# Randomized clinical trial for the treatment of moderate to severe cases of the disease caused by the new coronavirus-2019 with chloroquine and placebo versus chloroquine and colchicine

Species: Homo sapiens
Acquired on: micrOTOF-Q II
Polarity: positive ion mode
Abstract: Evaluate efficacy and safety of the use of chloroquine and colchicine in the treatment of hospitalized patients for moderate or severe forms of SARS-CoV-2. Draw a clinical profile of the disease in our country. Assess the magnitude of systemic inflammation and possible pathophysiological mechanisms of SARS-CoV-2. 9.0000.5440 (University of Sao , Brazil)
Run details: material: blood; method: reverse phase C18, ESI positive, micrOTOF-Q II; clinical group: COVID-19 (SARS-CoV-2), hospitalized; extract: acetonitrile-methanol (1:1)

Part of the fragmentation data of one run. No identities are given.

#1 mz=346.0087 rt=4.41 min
97.075:316
97.998:258
98.954:226
99.097:368
100.946:297
103.016:471
112.014:155
112.093:213
113.979:194
115.048:135
115.968:271
116.927:245
117.014:142
122.912:232
126.008:774
130.945:213
146.003:310
162.872:277
257.033:252
258.022:239
258.932:290
276.934:206
282.171:84
286.168:239
290.012:277
291.047:142
293.780:58
300.010:439
302.016:1000
303.016:594
308.947:239
316.151:258
317.083:155
319.943:161
327.650:65
344.011:264

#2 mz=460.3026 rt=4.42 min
89.054:102
114.997:78
117.957:39
126.042:96
131.067:98
133.080:153
135.087:120
173.956:65
276.002:71
283.174:263
302.010:73
302.983:67
309.224:98
323.108:47
327.183:82
334.073:67
346.020:188
353.217:61
362.870:59
369.143:71
371.220:116
373.438:82
388.106:41
397.221:141
400.020:65
402.896:84
412.080:67
414.751:55
415.246:1000
415.871:63
416.248:271
417.251:73
439.831:65
442.309:98
443.095:57
460.305:865

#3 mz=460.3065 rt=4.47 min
104.044:71
112.094:71
125.005:91
126.008:142
128.976:86
133.043:82
274.091:71
279.129:77
279.923:57
281.089:68
283.168:57
288.093:71
291.013:75
294.083:57
295.154:66
302.020:75
303.027:88
326.065:71
328.193:97
330.831:66
345.994:68
361.930:68
362.242:68
367.869:64
371.221:181
373.947:71
389.925:60
397.229:73
415.246:1000
416.244:276
417.270:58
427.359:64
429.232:182
436.933:64
449.958:77
460.306:699

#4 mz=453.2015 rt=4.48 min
393.195:30
451.209:1000
453.205:231

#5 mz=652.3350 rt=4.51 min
459.274:1000
460.280:221
461.284:50
652.331:332

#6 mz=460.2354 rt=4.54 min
103.035:1000
104.039:34
279.141:56
323.167:53
339.196:92
341.178:35
367.190:45
385.199:42
397.200:246
398.206:53
443.207:182
444.208:46
460.235:43

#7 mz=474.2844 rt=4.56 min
103.034:302
104.059:82
112.096:80
128.018:66
133.079:220
147.061:118
177.101:71
240.276:64
279.115:44
295.142:49
297.161:55
309.172:66
311.173:52
316.925:78
324.184:55
325.888:47
337.039:50
339.188:113
340.070:71
341.172:130
342.075:39
352.050:66
356.196:61
371.198:55
383.217:347
392.959:64
411.217:173
412.257:66
427.018:41
429.228:1000
429.353:110
430.233:231
431.243:64
452.987:69
456.000:42
474.287:794

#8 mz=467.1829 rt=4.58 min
465.190:1000
467.185:220

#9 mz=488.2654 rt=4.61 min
102.048:20
103.035:401
104.035:20
120.038:21
123.014:25
131.058:19
133.079:19
191.144:20
226.870:17
275.188:19
279.140:70
293.169:20
295.171:78
298.054:20
306.039:17
312.163:19
313.182:31
323.152:50
324.173:30
331.160:18
339.201:108
341.206:30
342.074:23
353.186:28
360.083:18
367.194:89
373.029:24
379.092:17
385.197:48
397.205:266
398.197:76
430.056:17
443.212:293
444.209:51
471.079:24
488.264:1000

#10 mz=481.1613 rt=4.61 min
480.916:7
481.162:1000

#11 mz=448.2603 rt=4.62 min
103.035:1000
104.039:54
131.070:64
133.082:220
279.139:68
283.172:30
297.179:31
323.164:66
327.194:39
339.194:43
371.226:38
383.220:95
385.204:79
411.226:33
429.229:667
430.237:183
431.231:43
446.253:48

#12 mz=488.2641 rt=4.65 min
102.944:38
103.037:281
104.032:35
123.018:26
135.058:39
147.092:32
271.015:28
279.142:92
280.156:30
283.173:31
297.044:39
297.184:51
298.061:34
309.139:25
311.155:27
321.137:26
323.025:26
323.164:122
339.186:110
342.065:27
351.180:34
355.192:35
358.014:30
367.192:163
383.198:28
388.038:38
397.196:573
409.163:31
414.077:36
430.255:26
443.210:472
444.197:61
462.135:54
466.169:27
486.149:29
488.261:1000

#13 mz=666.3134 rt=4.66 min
103.036:125
455.233:53
473.252:1000
474.253:236
475.252:44
666.307:489

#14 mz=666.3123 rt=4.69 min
103.037:73
455.236:42
473.248:1000
474.256:213
475.249:45
666.312:331

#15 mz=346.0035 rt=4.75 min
95.072:175
99.012:118
102.026:132
109.090:132
111.087:162
112.109:228
115.991:66
122.845:171
126.004:171
126.072:39
127.971:167
130.047:237
133.985:167
140.001:202
161.080:211
239.187:48
256.988:136
258.033:158
266.969:158
269.191:162
270.987:175
271.997:70
273.003:189
274.008:175
274.902:180
277.134:127
284.945:96
301.791:70
302.019:1000
305.258:167
306.071:136
310.806:118
326.085:149
343.060:167
343.206:79
344.203:320

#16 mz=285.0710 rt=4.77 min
91.043:453
103.049:441
105.030:441
117.055:1000
118.067:774
131.053:286
138.079:107
147.061:417
167.011:429
193.079:95
255.052:441
257.062:595
260.082:214
271.053:310

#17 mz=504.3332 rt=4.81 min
111.018:91
133.035:36
134.090:54
177.103:47
178.090:52
272.098:59
275.126:166
277.118:40
279.225:57
285.118:41
289.137:51
295.082:77
303.891:37
309.187:42
310.096:70
311.151:38
326.073:57
327.124:166
328.120:35
344.031:42
346.000:75
354.228:33
368.125:35
371.228:70
372.288:44
377.898:40
384.169:38
394.052:39
416.275:53
429.946:52
449.954:40
459.274:1000
460.287:158
502.087:70
504.331:516

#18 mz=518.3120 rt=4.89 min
103.034:362
109.046:39
133.084:37
279.136:53
283.185:29
309.182:37
323.160:37
326.058:41
327.192:42
339.179:35
341.194:37
344.159:27
371.216:33
427.247:57
455.232:71
473.253:884
474.253:187
475.278:44
518.314:1000

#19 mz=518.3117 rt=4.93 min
95.052:48
103.034:428
105.038:51
133.082:112
147.066:42
268.097:38
269.160:46
269.894:33
293.106:46
295.166:59
297.143:44
298.046:50
318.923:33
323.166:69
324.070:32
324.337:42
339.185:50
344.149:252
353.185:51
369.111:37
395.916:34
397.039:51
406.125:33
411.217:32
415.221:43
427.252:79
429.220:82
455.248:78
457.254:37
473.251:1000
474.257:241
475.283:40
487.250:38
503.135:42
516.200:60
518.313:987

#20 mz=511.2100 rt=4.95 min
509.215:1000
511.210:414

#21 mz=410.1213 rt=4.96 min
116.054:53
117.062:53
118.103:72
119.063:53
122.035:68
125.999:62
133.013:53
137.059:207
140.989:61
262.102:39
272.958:33
274.110:54
281.106:47
282.114:134
283.115:72
285.064:32
297.103:106
313.137:925
314.187:41
315.138:33
328.125:41
329.920:45
330.167:1000
331.182:84
338.375:51
378.105:39
389.306:40
393.104:246
396.091:51
405.843:58
410.123:580

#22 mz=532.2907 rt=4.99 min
99.039:14
103.037:113
104.039:36
113.020:15
158.072:12
279.151:31
281.149:11
297.143:19
310.032:12
323.166:37
327.151:36
328.161:14
339.172:18
342.084:15
342.154:11
346.004:23
358.193:40
359.200:18
360.083:11
367.196:23
383.224:25
385.200:11
411.210:12
429.260:20
430.251:14
441.229:165
441.387:14
442.218:31
445.138:12
459.248:15
473.244:12
487.229:244
488.238:46
529.236:14
530.237:29
532.291:1000

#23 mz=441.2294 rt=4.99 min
98.991:105
103.035:1000
116.058:95
148.080:81
263.094:252
270.261:38
279.838:133
281.103:181
283.079:195
301.101:119
308.010:171
311.922:90
318.035:248
350.073:162
380.966:95
403.052:62

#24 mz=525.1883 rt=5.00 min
346.109:6
429.230:9
438.097:9
467.182:8
525.190:1000

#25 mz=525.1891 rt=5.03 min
121.054:6
383.225:5
429.223:14
480.018:5
523.262:6
525.189:1000

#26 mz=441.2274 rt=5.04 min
97.927:96
103.036:1000
269.161:191
273.051:156
273.158:235
289.078:400
305.070:339
323.950:330
324.949:270
332.071:339
334.812:191
338.887:52
342.001:356
345.021:209
353.857:374
377.891:417
379.230:191
397.770:61
401.906:113

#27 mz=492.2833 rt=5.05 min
103.034:1000
104.040:65
131.074:31
133.084:183
295.167:44
297.168:34
309.184:71
341.173:49
371.216:34
427.246:101
428.257:36
429.224:67
455.244:56
473.253:835
474.254:283
475.256:32
490.283:65

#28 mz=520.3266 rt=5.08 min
103.035:33
133.082:124
283.177:36
309.181:59
327.197:48
344.152:104
353.212:71
371.232:57
415.240:38
416.238:51
459.269:103
460.275:62
473.249:40
503.301:1000
504.302:197
505.321:41
518.103:52
518.307:38
520.325:237

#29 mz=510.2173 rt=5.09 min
104.070:29
105.075:21
122.055:18
126.019:22
180.000:19
297.049:20
298.196:25
302.023:17
311.000:22
313.888:18
315.046:17
326.976:15
328.919:19
345.076:31
359.130:17
364.002:17
373.865:29
387.410:20
393.200:137
393.686:16
410.111:16
412.952:17
424.711:19
434.961:19
450.006:17
451.226:31
452.201:31
454.234:20
455.828:15
490.352:21
491.249:20
506.443:19
510.216:1000

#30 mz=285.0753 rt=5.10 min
91.041:42
100.025:59
104.041:33
116.033:23
119.064:40
125.015:24
142.045:36
143.052:42
144.069:49
147.083:34
148.068:59
165.149:31
182.039:49
191.111:58
192.075:36
243.065:33
257.090:39
259.073:32
285.072:1000

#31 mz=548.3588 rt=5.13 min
89.053:49
109.033:43
133.086:78
160.040:30
280.048:34
283.160:61
284.166:36
289.895:33
293.865:29
297.001:42
313.050:48
319.871:46
319.965:25
326.031:38
349.937:25
353.211:70
354.205:43
358.739:33
365.227:30
371.218:38
389.952:36
395.032:32
397.230:26
403.916:47
408.925:31
413.118:32
415.252:36
453.002:45
474.961:35
493.894:32
503.310:619
504.303:162
505.306:36
512.168:50
546.141:70
548.357:1000

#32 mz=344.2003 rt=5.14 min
95.087:58
96.960:58
97.071:124
99.011:36
109.091:22
111.080:75
112.097:171
119.079:67
128.968:55
131.048:67
150.991:20
192.999:20
206.928:33
221.002:33
255.967:69
258.041:169
269.866:45
270.851:36
271.001:251
271.202:24
272.004:44
272.994:276
279.803:16
299.303:40
300.041:27
302.021:127
305.061:102
315.048:58
327.195:76
336.257:29
342.011:75
342.222:31
344.204:1000

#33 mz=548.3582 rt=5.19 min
105.043:47
134.078:50
283.174:41
289.892:47
294.038:40
308.032:36
309.178:39
316.948:64
329.093:37
335.984:39
340.884:34
346.013:49
346.165:37
351.932:44
354.030:42
355.884:52
370.349:32
372.108:42
373.997:32
390.199:35
412.925:34
413.837:42
417.075:34
422.942:47
429.222:38
441.233:64
486.287:33
503.302:364
504.316:125
517.270:59
530.970:35
531.266:35
533.052:41
545.232:49
546.271:45
548.352:1000

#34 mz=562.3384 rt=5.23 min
103.037:70
114.025:43
133.086:18
279.155:15
279.319:15
295.181:20
297.050:17
297.166:26
309.180:35
323.175:26
363.157:21
367.190:24
390.072:22
405.173:295
406.180:56
429.238:36
471.276:42
473.248:32
517.279:485
518.284:89
559.253:42
560.252:28
562.341:1000

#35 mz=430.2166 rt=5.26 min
105.061:11
107.051:20
108.049:12
116.067:240
117.069:19
121.055:9
143.042:7
151.073:9
264.124:8
281.111:9
296.129:9
312.133:11
327.152:196
328.160:26
329.172:82
330.163:11
357.180:9
370.196:36
371.188:15
412.202:17
430.218:1000

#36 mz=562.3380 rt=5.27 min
103.032:122
105.032:30
110.078:25
128.097:22
133.086:53
145.037:22
276.116:24
279.148:71
282.115:23
295.184:23
297.145:31
304.015:23
310.989:21
367.180:26
405.172:357
406.179:119
418.097:47
443.815:27
455.256:28
471.287:71
473.251:22
485.057:22
499.269:51
517.278:676
518.288:156
519.255:29
541.350:23
559.237:21
562.339:1000

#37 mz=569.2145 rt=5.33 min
473.249:6
566.155:6
569.215:1000

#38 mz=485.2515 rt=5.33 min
103.030:1000
109.085:68
116.012:424
175.100:151
220.901:333
283.119:258
294.160:235
294.862:364
304.020:318
308.096:212
313.665:61
325.173:333
334.979:227
349.043:303
352.144:129
353.919:280
354.164:129
362.854:212
371.042:326
384.950:303
412.860:167
434.254:250
441.226:167
452.948:136
454.685:424
466.123:235

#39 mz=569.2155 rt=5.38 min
103.023:6
112.091:6
114.033:9
143.998:7
155.984:6
156.091:7
282.024:5
323.156:6
326.092:6
336.126:5
346.009:12
350.028:11
350.943:13
351.064:7
354.866:7
359.164:8
361.114:6
389.133:7
422.859:11
423.900:5
429.206:10
438.105:13
455.230:7
473.250:23
474.244:8
490.290:26
491.269:6
497.838:12
511.193:6
526.986:7
545.953:6
546.531:11
549.344:8
555.227:6
569.217:1000

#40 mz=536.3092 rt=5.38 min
103.034:684
104.039:52
131.064:42
133.084:117
134.081:30
279.136:59
283.175:48
297.162:41
309.190:48
315.064:65
323.166:80
327.203:42
339.193:30
342.079:41
385.225:37
429.225:33
459.269:30
471.276:64
472.286:33
473.254:47
499.275:37
517.279:1000
518.287:257
519.289:74
534.088:42
534.306:230
